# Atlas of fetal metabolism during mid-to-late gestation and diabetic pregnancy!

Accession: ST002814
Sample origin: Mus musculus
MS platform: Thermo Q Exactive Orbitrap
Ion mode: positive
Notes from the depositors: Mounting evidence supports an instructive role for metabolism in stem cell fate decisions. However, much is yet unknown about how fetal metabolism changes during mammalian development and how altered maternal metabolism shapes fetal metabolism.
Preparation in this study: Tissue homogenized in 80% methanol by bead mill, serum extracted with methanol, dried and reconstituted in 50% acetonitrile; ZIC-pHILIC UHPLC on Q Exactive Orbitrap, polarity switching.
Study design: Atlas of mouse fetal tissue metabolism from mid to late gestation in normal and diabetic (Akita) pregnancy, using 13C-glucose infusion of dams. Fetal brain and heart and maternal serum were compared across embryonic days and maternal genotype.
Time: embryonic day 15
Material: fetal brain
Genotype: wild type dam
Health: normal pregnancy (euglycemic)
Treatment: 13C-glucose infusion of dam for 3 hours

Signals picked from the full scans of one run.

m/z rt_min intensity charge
568.7106 18.99 8.8e3 -
800.6220 18.99 8.6e3 -
148.0964 18.99 8.4e3 -
94.9343 18.99 8.3e3 -
811.6128 18.99 8.2e3 -
139.9776 18.99 8.0e3 -
703.6690 18.99 8.0e3 -
514.6981 18.99 7.6e3 -
280.8436 18.99 7.6e3 -
826.6350 18.99 6.8e3 -
699.6667 19.04 1.1e4 -
649.6887 19.04 9.8e3 -
278.0974 19.04 9.6e3 -
750.6443 19.04 9.2e3 -
650.6885 19.11 9.3e3 -
84.0448 19.11 5.1e3 -
250.0939 19.16 9.9e3 -
118.1001 19.22 7.1e3 -
117.0659 19.22 6.3e3 -
90.1110 19.28 4.3e3 -
250.0052 19.34 8.5e3 -
249.9441 19.34 7.7e3 -
147.1682 19.34 5.8e3 -
402.7811 19.34 5.7e3 -
212.1286 19.40 4.6e4 -
212.0579 19.40 2.4e4 -
198.0065 19.40 5.4e3 -
200.1640 19.40 5.3e3 -
212.0604 19.45 4.2e4 -
212.1357 19.45 1.6e4 -
418.7549 19.45 9.4e3 -
156.9804 19.45 4.4e3 -
250.0638 19.51 6.3e3 -
468.2421 19.51 5.4e3 -
376.8014 19.51 4.2e3 -
250.1541 19.57 8.3e3 -
118.1203 19.57 7.9e3 -
374.7744 19.57 5.8e3 -
280.8434 19.57 5.3e3 -
298.8538 19.57 5.3e3 -
456.7205 19.57 4.7e3 -
202.1436 19.57 4.4e3 -
336.8094 19.63 1.8e4 -
290.8312 19.63 1.4e4 -
332.7877 19.63 1.2e4 -
372.7767 19.63 1.1e4 -
212.8513 19.63 1.0e4 -
454.7230 19.63 7.8e3 -
536.6675 19.63 6.8e3 -
292.8295 19.63 6.2e3 -
234.8646 19.68 2.0e4 -
332.8410 19.68 1.4e4 -
320.8358 19.68 1.2e4 -
236.8629 19.68 8.4e3 -
520.6923 19.68 6.4e3 -
212.9114 19.68 5.0e3 -
338.8755 19.68 4.0e3 -
250.8426 19.74 2.5e4 -
356.8027 19.74 1.3e4 -
438.7489 19.74 9.0e3 -
414.7874 19.74 5.6e3 -
212.1754 19.80 5.8e4 -
238.8905 19.80 1.6e4 -
274.8575 19.80 1.5e4 -
316.8143 19.80 1.3e4 -
250.8960 19.80 1.2e4 -
410.8183 19.80 1.2e4 -
212.9405 19.80 7.0e3 -
235.9024 19.80 5.9e3 -
282.8798 19.80 5.7e3 -
160.9550 19.80 5.3e3 -
346.8362 19.80 5.1e3 -
276.8554 19.80 5.0e3 -
358.8007 19.80 4.7e3 -
118.0907 19.80 4.5e3 -
177.1482 19.80 4.1e3 -
218.8909 19.85 2.7e4 -
366.8206 19.85 9.3e3 -
372.8623 19.85 9.1e3 -
428.8209 19.85 9.0e3 -
316.8672 19.85 7.8e3 -
200.9348 19.85 7.7e3 -
422.7747 19.85 7.7e3 -
244.9246 19.85 6.9e3 -
371.9880 19.85 6.3e3 -
118.0499 19.85 5.2e3 -
153.0503 19.85 3.7e3 -
142.0262 19.91 3.4e4 -
234.8693 19.91 2.5e4 -
266.8648 19.91 2.5e4 -
156.9451 19.91 2.0e4 -
258.8836 19.91 1.5e4 -
328.8645 19.91 1.3e4 -
394.8449 19.91 1.3e4 -
300.8406 19.91 1.2e4 -
234.9221 19.91 1.2e4 -
222.9167 19.91 1.1e4 -
235.9562 19.91 1.1e4 -
196.8778 19.91 9.4e3 -
220.8892 19.91 9.3e3 -
